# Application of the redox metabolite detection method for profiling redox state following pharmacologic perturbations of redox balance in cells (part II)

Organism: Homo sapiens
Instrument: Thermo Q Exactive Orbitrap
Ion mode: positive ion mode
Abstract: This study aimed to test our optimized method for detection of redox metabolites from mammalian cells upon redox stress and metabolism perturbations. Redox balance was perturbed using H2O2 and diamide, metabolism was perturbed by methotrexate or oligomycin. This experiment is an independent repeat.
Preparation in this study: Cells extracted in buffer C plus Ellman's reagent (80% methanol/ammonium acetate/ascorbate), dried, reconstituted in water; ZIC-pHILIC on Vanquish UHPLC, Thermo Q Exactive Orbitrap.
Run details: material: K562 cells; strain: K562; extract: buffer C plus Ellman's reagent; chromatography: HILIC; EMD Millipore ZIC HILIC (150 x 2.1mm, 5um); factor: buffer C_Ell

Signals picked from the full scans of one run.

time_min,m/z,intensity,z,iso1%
8.97,203.052,1.7e7,-,-
8.97,141.999,6.4e6,-,-
8.97,355.068,3.8e6,1,11
8.97,297.057,3.2e6,1,8
8.97,230.095,2.8e6,1,14
8.97,123.989,2.5e6,-,-
8.97,232.042,1.7e6,-,-
8.97,176.092,1.5e6,-,-
8.97,194.102,1.4e6,-,-
8.97,298.116,1.1e6,-,-
9.00,339.107,1.0e7,1,9
9.00,301.127,6.7e6,1,7
9.00,348.070,4.1e6,1,9
9.00,165.088,4.1e6,-,-
9.00,325.127,3.8e6,1,11
9.00,192.039,2.1e6,-,-
9.00,170.092,1.4e6,-,-
9.00,502.137,1.1e6,-,-
9.04,170.058,9.1e7,1,5
9.04,229.118,1.7e7,1,11
9.04,398.168,2.8e6,1,20
9.04,72.081,1.3e6,-,-
9.07,316.126,2.5e6,-,-
9.07,686.097,1.2e6,-,-
9.07,235.634,1.0e6,-,-
9.11,664.116,3.5e7,1,24
9.11,332.561,8.9e6,2,25
9.11,146.092,6.6e6,1,7
9.11,123.055,3.9e6,-,-
9.11,169.058,3.2e6,-,-
9.11,147.070,2.1e6,-,-
9.11,147.068,1.4e6,-,-
9.11,542.068,1.4e6,-,-
9.15,101.071,6.1e6,-,-
9.15,110.027,5.2e6,-,-
9.15,130.044,1.9e6,-,-
9.18,147.076,4.6e8,1,6
9.18,84.044,1.9e7,1,5
9.18,148.073,3.6e6,-,-
9.18,130.054,1.8e6,-,-
9.18,522.120,1.6e6,-,-
9.18,102.055,1.5e6,-,-
9.22,130.050,3.4e8,1,5
9.22,101.071,4.9e6,-,-
9.22,128.018,3.4e6,-,-
9.22,131.047,1.3e6,-,-
9.22,171.076,1.1e6,-,-
9.25,141.018,4.1e6,-,-
9.25,147.071,2.8e6,-,-
9.25,147.082,2.8e6,-,-
9.25,130.055,2.4e6,-,-
9.25,130.045,2.2e6,-,-
9.29,126.022,1.1e8,1,3
9.29,251.036,8.4e6,1,5
9.29,108.011,1.0e6,-,-
9.29,376.051,1.0e6,-,-
9.32,133.061,1.4e8,1,4
9.32,361.182,4.6e6,1,17
9.32,501.066,1.8e6,1,12
9.32,508.104,1.5e6,-,-
9.32,626.080,1.3e6,1,20
9.32,74.024,1.2e6,-,-
9.36,90.055,5.0e7,1,4
9.36,87.055,1.2e7,1,3
9.36,116.034,9.0e6,1,5
9.36,141.018,8.4e6,1,6
9.36,773.076,1.2e6,-,-
9.36,88.039,1.1e6,-,-
9.39,523.048,1.2e6,-,-
9.43,177.039,3.3e7,1,7
9.43,194.066,3.7e6,1,7
9.43,129.018,3.7e6,-,-
9.43,155.043,1.8e6,-,-
9.43,95.013,1.8e6,-,-
9.43,148.004,1.7e6,-,-
9.43,398.033,1.2e6,-,-
9.43,190.071,1.0e6,-,-
9.47,333.086,1.1e8,1,11
9.47,104.071,2.7e7,1,4
9.47,199.021,1.7e7,1,7
9.47,227.114,1.1e7,1,8
9.47,87.044,5.4e6,1,6
9.47,86.060,4.8e6,1,4
9.47,537.041,1.5e6,1,26
9.47,204.044,1.1e6,-,-
9.50,355.068,3.7e6,-,-
9.50,171.113,1.8e6,1,17
9.50,333.176,1.1e6,1,11
9.54,399.144,4.2e7,1,16
9.54,106.050,7.7e6,-,-
9.54,298.096,2.0e6,1,10
9.54,250.093,1.1e6,-,-
9.61,206.055,5.1e6,-,-
9.61,216.063,4.1e6,-,-
9.61,76.039,3.1e6,-,-
9.64,389.121,2.9e6,-,-
9.64,427.106,1.6e6,-,-
9.64,184.044,1.6e6,-,-
9.64,395.161,1.6e6,-,-
9.64,516.152,1.4e6,-,-
